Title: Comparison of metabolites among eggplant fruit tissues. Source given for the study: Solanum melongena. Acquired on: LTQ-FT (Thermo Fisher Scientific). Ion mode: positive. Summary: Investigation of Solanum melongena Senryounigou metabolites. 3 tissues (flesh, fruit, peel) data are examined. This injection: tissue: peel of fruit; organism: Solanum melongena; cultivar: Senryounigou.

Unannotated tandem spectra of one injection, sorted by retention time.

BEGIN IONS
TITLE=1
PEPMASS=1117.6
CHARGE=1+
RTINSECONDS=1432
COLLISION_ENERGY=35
379.3 188
395.4 75
415.4 999
427.7 74
439.6 60
493.4 69
509.5 89
523.3 63
577.3 430
682.2 83
722.7 79
723.3 170
799.9 65
807.5 74
809.7 171
838.5 69
881.2 84
925.9 75
942.4 101
954.8 199
955.6 128
1020.7 82
1035.6 74
1044.4 113
1078.5 82
1079.7 68
1092.7 81
1097.8 189
END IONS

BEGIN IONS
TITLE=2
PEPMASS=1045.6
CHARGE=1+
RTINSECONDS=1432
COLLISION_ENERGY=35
429.3 406
591.4 102
737.3 109
798.2 43
802.5 54
835.5 88
836.1 43
860.6 41
865.4 43
867.7 47
883.3 999
884.2 55
980.6 55
1018.5 57
1022.1 52
END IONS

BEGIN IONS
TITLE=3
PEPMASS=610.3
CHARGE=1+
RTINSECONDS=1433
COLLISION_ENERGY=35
195.0 169
236.2 77
365.3 80
368.2 108
397.3 999
398.4 216
436.3 132
448.3 849
449.3 210
577.4 190
578.4 63
592.4 43
END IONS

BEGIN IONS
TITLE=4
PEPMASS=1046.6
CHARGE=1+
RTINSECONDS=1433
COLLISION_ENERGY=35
393.3 52
411.4 84
429.4 339
430.4 109
573.4 68
591.5 143
592.3 70
654.8 49
724.9 54
726.3 43
737.4 161
803.0 43
827.5 48
863.4 55
883.3 999
884.4 468
922.3 46
987.0 52
991.3 43
1009.2 53
1027.3 104
END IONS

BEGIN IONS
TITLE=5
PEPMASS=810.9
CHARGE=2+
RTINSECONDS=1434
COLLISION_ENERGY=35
666.2 207
680.1 644
681.1 111
722.6 155
728.1 60
736.6 999
737.6 168
787.9 79
788.6 79
792.8 73
793.6 57
994.4 47
1065.6 104
1066.6 45
1164.6 206
1165.6 89
1166.7 52
1221.6 109
1222.6 50
END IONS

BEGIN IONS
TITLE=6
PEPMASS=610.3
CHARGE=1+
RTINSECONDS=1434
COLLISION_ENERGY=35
195.1 140
236.2 90
365.2 119
368.4 86
397.2 999
398.3 230
436.3 130
448.3 886
449.3 224
577.4 229
578.3 69
592.3 41
END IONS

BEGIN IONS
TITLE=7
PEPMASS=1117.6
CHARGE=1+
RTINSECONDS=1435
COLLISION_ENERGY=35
361.1 132
379.3 69
385.3 81
397.4 325
415.4 999
419.3 81
485.1 131
505.5 79
523.0 82
540.7 94
559.8 106
577.4 69
593.3 73
723.2 97
809.5 110
813.9 106
860.8 91
902.3 90
906.7 94
924.8 105
937.5 90
955.3 104
959.3 98
1081.3 96
1084.9 124
1085.8 159
1087.1 102
1097.4 78
END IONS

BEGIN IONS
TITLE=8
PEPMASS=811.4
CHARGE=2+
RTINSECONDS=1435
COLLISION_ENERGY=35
666.1 147
667.0 50
679.9 359
680.6 326
722.6 150
728.2 47
736.6 999
737.5 247
738.1 76
788.1 164
792.9 49
793.7 85
994.5 45
1065.5 80
1066.6 42
1164.6 179
1165.6 106
1166.6 44
1221.6 83
1222.7 84
END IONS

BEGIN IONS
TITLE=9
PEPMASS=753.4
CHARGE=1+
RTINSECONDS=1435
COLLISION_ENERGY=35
253.2 138
255.3 44
271.2 57
447.2 265
448.3 61
591.3 999
592.3 335
END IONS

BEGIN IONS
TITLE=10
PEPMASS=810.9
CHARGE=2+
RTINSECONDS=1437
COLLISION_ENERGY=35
665.8 124
666.6 106
679.8 345
680.6 300
681.4 46
722.5 71
723.1 101
727.7 66
736.6 999
737.6 185
788.1 152
789.0 40
793.4 91
994.5 51
1065.5 88
1066.6 46
1164.6 170
1165.6 93
1221.6 64
1222.6 70
END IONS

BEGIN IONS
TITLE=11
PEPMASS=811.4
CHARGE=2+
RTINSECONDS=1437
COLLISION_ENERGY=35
308.4 41
439.3 43
666.1 341
667.1 73
680.1 862
681.1 203
722.6 202
723.5 64
727.6 59
736.4 795
737.1 999
738.0 73
780.2 53
788.0 290
789.0 65
793.2 108
794.2 49
994.4 69
1065.5 135
1066.6 85
1164.6 284
1165.6 215
1166.7 50
1221.5 80
1222.6 73
END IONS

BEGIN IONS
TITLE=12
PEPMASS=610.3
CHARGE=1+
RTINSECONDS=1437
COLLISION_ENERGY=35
195.2 168
236.2 65
365.3 120
366.4 44
368.1 100
397.3 999
398.3 181
436.1 126
448.2 879
449.3 214
577.3 221
578.4 86
END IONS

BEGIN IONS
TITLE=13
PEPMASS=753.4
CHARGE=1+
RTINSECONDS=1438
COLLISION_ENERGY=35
253.2 115
447.2 176
591.2 999
592.3 284
735.2 58
END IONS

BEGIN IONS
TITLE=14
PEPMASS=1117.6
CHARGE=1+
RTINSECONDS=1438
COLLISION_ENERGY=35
379.2 197
397.2 204
415.5 999
416.4 98
500.4 129
534.5 72
540.9 65
562.2 49
577.5 69
647.1 69
723.6 92
757.4 63
785.1 75
804.4 68
809.0 124
810.3 47
825.2 60
881.0 90
908.6 59
937.7 65
958.6 73
969.6 55
1016.6 131
1017.2 68
1019.5 70
1084.5 66
1085.6 117
1099.1 84
END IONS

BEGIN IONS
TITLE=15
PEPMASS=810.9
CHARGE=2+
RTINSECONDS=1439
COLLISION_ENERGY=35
666.0 171
680.1 571
681.0 77
722.6 118
723.6 50
727.7 65
736.6 999
737.6 205
787.9 81
788.5 92
793.8 108
994.4 41
1065.4 55
1066.5 65
1164.5 138
1165.5 109
1221.7 86
1222.6 51
END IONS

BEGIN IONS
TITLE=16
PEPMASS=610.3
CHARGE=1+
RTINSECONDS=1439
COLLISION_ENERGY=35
195.1 163
236.2 81
365.3 150
366.3 61
368.3 110
397.3 989
398.3 263
436.3 124
448.3 999
449.3 275
450.3 46
577.3 220
578.5 82
END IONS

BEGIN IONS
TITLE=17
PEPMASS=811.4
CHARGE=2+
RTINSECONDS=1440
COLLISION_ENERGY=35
665.9 146
666.6 155
671.4 52
680.1 938
681.1 234
722.4 214
723.2 125
727.6 100
736.3 999
737.1 993
738.0 108
787.8 190
788.6 242
793.1 179
793.9 63
994.5 86
1065.6 133
1066.6 90
1164.6 298
1165.6 208
1166.5 57
1221.6 148
1222.6 78
1223.7 46
END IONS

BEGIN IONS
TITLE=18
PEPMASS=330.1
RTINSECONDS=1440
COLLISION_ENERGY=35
145.1 60
177.1 999
178.1 102
END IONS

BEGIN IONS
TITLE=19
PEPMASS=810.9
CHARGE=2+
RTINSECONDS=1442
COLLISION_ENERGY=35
666.1 156
680.1 579
681.0 114
722.6 156
727.9 76
736.6 999
737.5 273
788.2 177
793.6 74
994.5 43
1065.6 91
1066.5 55
1164.5 211
1165.6 133
1166.6 43
1221.6 91
1222.7 75
END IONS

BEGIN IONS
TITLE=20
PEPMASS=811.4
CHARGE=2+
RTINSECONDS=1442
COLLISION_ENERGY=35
666.1 155
667.0 47
680.1 602
681.0 164
722.4 71
723.1 90
727.8 62
736.7 999
737.5 213
787.9 102
788.6 119
793.7 84
994.5 47
1065.5 71
1164.5 181
1165.5 117
1166.6 52
1221.6 83
1222.6 67
END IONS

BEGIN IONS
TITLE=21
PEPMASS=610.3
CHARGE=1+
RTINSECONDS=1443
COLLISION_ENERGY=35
195.2 171
236.2 84
365.3 155
366.4 49
368.3 106
397.3 999
398.3 209
434.3 40
436.2 150
437.3 42
448.3 897
449.3 277
577.3 231
578.4 74
592.3 52
END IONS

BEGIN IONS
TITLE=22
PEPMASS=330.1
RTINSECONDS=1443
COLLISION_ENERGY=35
145.1 51
177.0 999
178.1 82
END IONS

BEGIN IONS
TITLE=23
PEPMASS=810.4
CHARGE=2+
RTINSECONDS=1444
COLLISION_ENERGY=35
666.1 195
679.8 311
680.6 324
722.7 189
727.9 102
736.7 999
737.5 184
788.1 165
793.2 54
1065.5 88
1066.5 44
1164.6 174
1165.6 110
1221.6 91
1222.6 63
END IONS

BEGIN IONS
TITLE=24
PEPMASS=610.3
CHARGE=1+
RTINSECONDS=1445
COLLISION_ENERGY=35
195.2 139
236.3 61
365.3 107
368.2 121
397.3 944
398.4 202
436.2 98
448.3 999
449.3 231
577.3 232
578.4 92
592.4 58
END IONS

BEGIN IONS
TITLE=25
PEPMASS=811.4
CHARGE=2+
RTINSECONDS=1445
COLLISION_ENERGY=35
666.1 144
680.1 571
681.1 122
722.4 84
723.0 46
727.8 84
736.6 999
737.6 172
787.9 102
788.7 104
793.2 95
994.5 48
1065.5 77
1066.6 61
1164.6 174
1165.5 116
1166.6 41
1221.6 56
1222.7 42
END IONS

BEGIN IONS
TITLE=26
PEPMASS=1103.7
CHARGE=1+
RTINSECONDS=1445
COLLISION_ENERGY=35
339.3 67
485.4 160
486.4 108
487.3 61
535.7 40
537.6 41
607.3 84
632.5 44
633.6 43
647.3 216
648.3 88
665.4 999
666.3 414
667.4 82
745.4 42
834.2 57
859.3 79
891.6 78
892.5 137
893.4 89
970.5 46
1043.5 307
1044.4 168
1045.4 84
1083.6 227
1084.6 155
1085.7 56
END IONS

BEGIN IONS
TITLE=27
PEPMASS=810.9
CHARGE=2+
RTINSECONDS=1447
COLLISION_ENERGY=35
308.3 59
456.2 50
666.1 262
667.1 74
671.1 52
679.8 637
680.5 422
681.1 262
722.7 270
723.6 84
727.7 82
736.4 999
737.1 990
738.1 114
788.2 304
789.1 87
793.2 183
794.1 96
795.4 42
994.4 78
1065.6 169
1066.7 67
1164.5 401
1165.6 241
1166.7 61
1221.6 119
1222.7 148
1223.7 44
END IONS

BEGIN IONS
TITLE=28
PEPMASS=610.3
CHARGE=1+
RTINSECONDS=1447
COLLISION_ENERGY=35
195.1 187
236.2 74
365.3 115
366.3 47
368.2 108
396.6 83
397.3 944
398.3 281
434.3 44
436.2 150
448.3 999
449.3 228
577.3 245
578.3 76
END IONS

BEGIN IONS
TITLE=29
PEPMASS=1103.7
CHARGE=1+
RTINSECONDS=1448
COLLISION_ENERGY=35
339.5 42
391.4 43
485.3 147
486.3 145
504.3 55
607.3 129
608.4 48
632.4 72
647.4 235
648.4 99
665.3 999
666.4 340
667.4 80
834.5 84
859.4 74
874.5 43
891.5 53
892.5 159
893.4 95
1043.4 375
1044.5 210
1045.6 91
1083.6 210
1084.6 150
END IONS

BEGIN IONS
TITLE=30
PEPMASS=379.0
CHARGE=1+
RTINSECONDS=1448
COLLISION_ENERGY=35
310.0 999
311.1 132
312.0 245
END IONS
